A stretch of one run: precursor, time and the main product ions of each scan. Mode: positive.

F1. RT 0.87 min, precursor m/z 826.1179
622.0291	100
188.0701	22
623.0302	16
205.0973	12
189.0741	3
203.0525	2
624.0349	2
540.0009	2

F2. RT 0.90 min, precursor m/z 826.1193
622.0288	100
188.0705	23
623.0330	14
205.0966	12
189.0744	3
203.1357	3
624.0339	2
203.0520	2
206.0998	2

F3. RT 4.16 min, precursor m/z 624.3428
622.0286	100
540.0057	11
558.0178	4
477.9890	4
475.9925	3
393.9701	2
455.9881	2

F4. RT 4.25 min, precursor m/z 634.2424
505.2002	100
506.2031	28
145.0609	12
459.1933	9
507.2035	8
376.1586	8
330.1519	6
299.1826	5
344.1879	4
356.1715	4
460.1934	4
402.1791	3
508.2043	3
559.2076	3
300.1670	3
634.2466	2
120.0806	2
377.1620	2

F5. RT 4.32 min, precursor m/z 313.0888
156.0764	100
108.0441	33
156.0114	33
311.0800	20
245.1046	13
154.0622	11
218.0231	8
157.0788	8
155.0691	7
173.0565	6
92.0507	5
230.0811	4
141.0533	4
157.0473	4
246.1074	4
109.0470	4
157.0116	3
127.0492	3

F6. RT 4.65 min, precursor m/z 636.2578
284.1768	100
459.1939	45
283.1694	43
315.1409	36
375.1610	23
285.1818	22
442.1669	21
179.0482	20
329.1562	18
634.2389	17
308.0891	16
505.1992	16
130.0510	15
231.0409	12
356.1668	10
443.1730	10
269.1505	10
162.0189	9

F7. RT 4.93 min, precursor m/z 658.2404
658.2405	100
614.2499	45
636.2563	18
615.2527	16
485.2089	15
529.2007	14
283.1696	12
179.0475	12
308.0884	11
177.0323	6
561.2230	6
330.0631	6
569.2325	6
637.2584	6
530.2037	5
312.0500	5
507.2156	5
616.2552	5

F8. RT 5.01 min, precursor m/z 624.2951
622.0291	100
540.0061	12
558.0164	4
477.9882	4
475.9934	3
393.9707	3
455.9868	3
177.0326	2

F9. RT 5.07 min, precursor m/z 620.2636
540.0066	100
558.0167	35
477.9878	33
393.9716	19
475.9927	19
455.9894	17
413.9763	13
415.9716	12
331.9541	11
541.0084	10
478.9874	6
351.9641	6
457.9865	5
353.9522	5
289.9432	5
373.9657	4
287.9473	4
177.0322	4

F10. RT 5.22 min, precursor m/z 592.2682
177.0319	100
285.1843	66
179.0482	60
308.0903	51
317.1566	27
130.0493	22
233.0588	19
286.1873	19
306.0759	18
162.0217	17
288.0632	16
231.0455	13
592.2681	12
309.0959	10
131.0458	10
301.1242	8
191.1054	7
178.0327	7

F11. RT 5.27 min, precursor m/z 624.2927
622.0286	100
540.0049	11
477.9884	4
558.0170	4
475.9938	2
393.9695	2

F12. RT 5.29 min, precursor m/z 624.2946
622.0291	100
540.0057	11
477.9896	4
558.0158	4
393.9691	2

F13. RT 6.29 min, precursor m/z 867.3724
453.1684	100
454.1715	30
455.1682	14
437.1959	8
438.1997	3

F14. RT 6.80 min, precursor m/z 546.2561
184.0733	100
484.2528	36
544.3380	25
104.1077	17
485.2543	11
485.2070	9
546.2542	8
483.2484	7
124.9995	6
543.3186	6
146.9814	5
167.9796	5
185.0752	5
337.2732	4
526.3331	4
186.0762	3
338.2782	3
486.2120	3

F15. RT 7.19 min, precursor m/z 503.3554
445.2693	100
443.2542	77
104.1062	22
446.2705	21
503.3563	19
444.2587	16
105.1111	7
146.9812	6
365.3070	5
86.0982	5

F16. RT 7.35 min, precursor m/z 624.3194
622.0295	100
540.0059	11
558.0172	4
477.9901	4
475.9960	2
455.9883	2

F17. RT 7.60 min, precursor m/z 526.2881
465.2356	100
526.2867	66
184.0725	55
466.2369	30
167.9787	28
483.2473	11
124.9323	7
185.0757	5
467.2404	5

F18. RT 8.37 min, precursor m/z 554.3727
299.1957	100
554.3729	71
300.1992	19
184.0746	9
552.4089	4

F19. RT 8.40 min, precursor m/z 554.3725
554.3710	100
299.1974	8
300.1952	3
128.9509	3
373.2140	3

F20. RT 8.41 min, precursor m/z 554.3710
554.3712	100
554.4490	3

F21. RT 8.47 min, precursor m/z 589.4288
589.4274	100
587.5499	68

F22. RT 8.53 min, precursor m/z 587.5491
587.5491	100
558.0209	4

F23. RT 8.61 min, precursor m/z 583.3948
583.3943	100
558.0156	5

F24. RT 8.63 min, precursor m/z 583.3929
583.3918	100
583.8917	67

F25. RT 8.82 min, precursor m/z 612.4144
612.4141	100
135.0006	4

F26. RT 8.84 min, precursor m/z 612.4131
612.4121	100

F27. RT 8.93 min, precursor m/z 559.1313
559.1304	100
158.9640	3

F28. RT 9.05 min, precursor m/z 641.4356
641.4359	100

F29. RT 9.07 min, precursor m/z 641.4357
641.4356	100

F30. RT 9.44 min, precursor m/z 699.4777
699.4787	100
226.9531	4

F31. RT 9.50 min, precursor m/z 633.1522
633.1519	100
329.2448	5
357.0681	3
355.0678	1
223.0654	1
299.0666	1
285.0135	1
358.0697	1

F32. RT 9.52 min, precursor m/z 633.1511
633.1505	100
226.9525	4

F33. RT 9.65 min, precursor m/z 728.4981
728.4973	100

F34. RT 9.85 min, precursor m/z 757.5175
757.5206	100
226.9487	7

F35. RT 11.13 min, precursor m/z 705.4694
637.4836	100
638.4870	45
200.9533	17
226.9500	13
639.4927	8
317.8747	7
368.9491	5
158.9637	4

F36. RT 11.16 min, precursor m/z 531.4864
531.4887	100
158.9650	16
226.9505	11
90.9770	8
135.0067	2

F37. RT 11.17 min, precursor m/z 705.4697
637.4832	100
638.4871	60
226.9523	12
200.9515	9
158.9623	8
639.4872	5

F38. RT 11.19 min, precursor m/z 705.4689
637.4812	100
638.4863	41
200.9517	13
226.9525	11
158.9640	10
639.4901	9
90.9750	6
216.9265	4

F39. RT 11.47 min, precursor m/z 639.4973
639.4956	100
637.7480	4
200.9511	4

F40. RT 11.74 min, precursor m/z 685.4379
685.4375	100

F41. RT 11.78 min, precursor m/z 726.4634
685.4368	100
686.4403	52
226.9505	14
687.4465	12
216.9234	11
90.9764	5
158.9638	5
688.4473	4
218.9213	3

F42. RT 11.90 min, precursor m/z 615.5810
615.5806	100
158.9625	1

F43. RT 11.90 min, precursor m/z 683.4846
615.4960	100
616.5021	41
617.5060	9
90.9785	3
226.9505	3

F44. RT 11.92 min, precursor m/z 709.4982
641.5123	100
642.5159	58
200.9530	11
706.1384	9
643.5172	8
706.4675	7
705.7958	7
226.9494	5

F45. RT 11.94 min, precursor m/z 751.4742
615.4966	100
616.4988	42
617.5060	10
615.5778	8
616.5800	7
559.5169	5

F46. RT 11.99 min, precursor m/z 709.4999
641.5133	100
642.5146	44
643.5172	11
706.4701	5
706.1440	5
705.8026	4
90.9768	3
200.9501	3
707.1761	2

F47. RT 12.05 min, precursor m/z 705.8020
641.5122	100
642.5159	28
705.8027	11

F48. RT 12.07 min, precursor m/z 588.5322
588.5346	100
587.5496	34

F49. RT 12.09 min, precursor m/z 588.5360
588.5374	100
216.9239	5

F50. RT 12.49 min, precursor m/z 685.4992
617.5109	100
618.5148	39
226.9522	10
90.9770	7
368.9526	6
408.9412	6
619.5107	5

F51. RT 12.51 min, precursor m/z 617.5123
617.5112	100
615.5806	88
540.0001	25
558.0195	18

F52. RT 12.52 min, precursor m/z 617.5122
617.5140	100
615.5805	83
540.0071	41
477.9906	22
558.0164	14
475.9968	14
343.2265	11
393.9691	11

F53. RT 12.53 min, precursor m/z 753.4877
617.5108	100
618.5176	43
226.9540	11
619.5193	10
753.4971	5

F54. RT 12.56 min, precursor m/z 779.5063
643.5278	100
644.5312	64
645.5308	18
226.9542	5

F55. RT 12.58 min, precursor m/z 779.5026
643.5281	100
644.5302	57
645.5316	10
90.9751	5
158.9635	5

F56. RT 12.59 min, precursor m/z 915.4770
226.9522	100
158.9642	29
90.9755	11
643.5299	6
227.9564	5

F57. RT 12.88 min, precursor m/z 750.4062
709.3787	100
711.3820	71
710.3869	57
712.3859	16
226.9502	14
158.9627	10
223.9554	5
263.9526	5
693.3622	5
594.8980	5

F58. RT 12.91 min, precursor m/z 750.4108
709.3808	100
711.3801	54
710.3840	51
712.3824	14
226.9502	8
158.9631	4
436.9501	2
263.9621	2

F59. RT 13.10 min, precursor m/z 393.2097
393.2107	100
90.9759	10
158.9607	9
226.9520	5

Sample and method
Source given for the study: food metagenome
Acquired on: maXis
This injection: material: ground meat; extract: ethanol-water (19:1); method: C18 RP-UHPLC, positive ESI, maXis Impact; strain: Kroger brand
Data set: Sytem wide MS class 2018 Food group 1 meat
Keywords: meat, food, GFOP
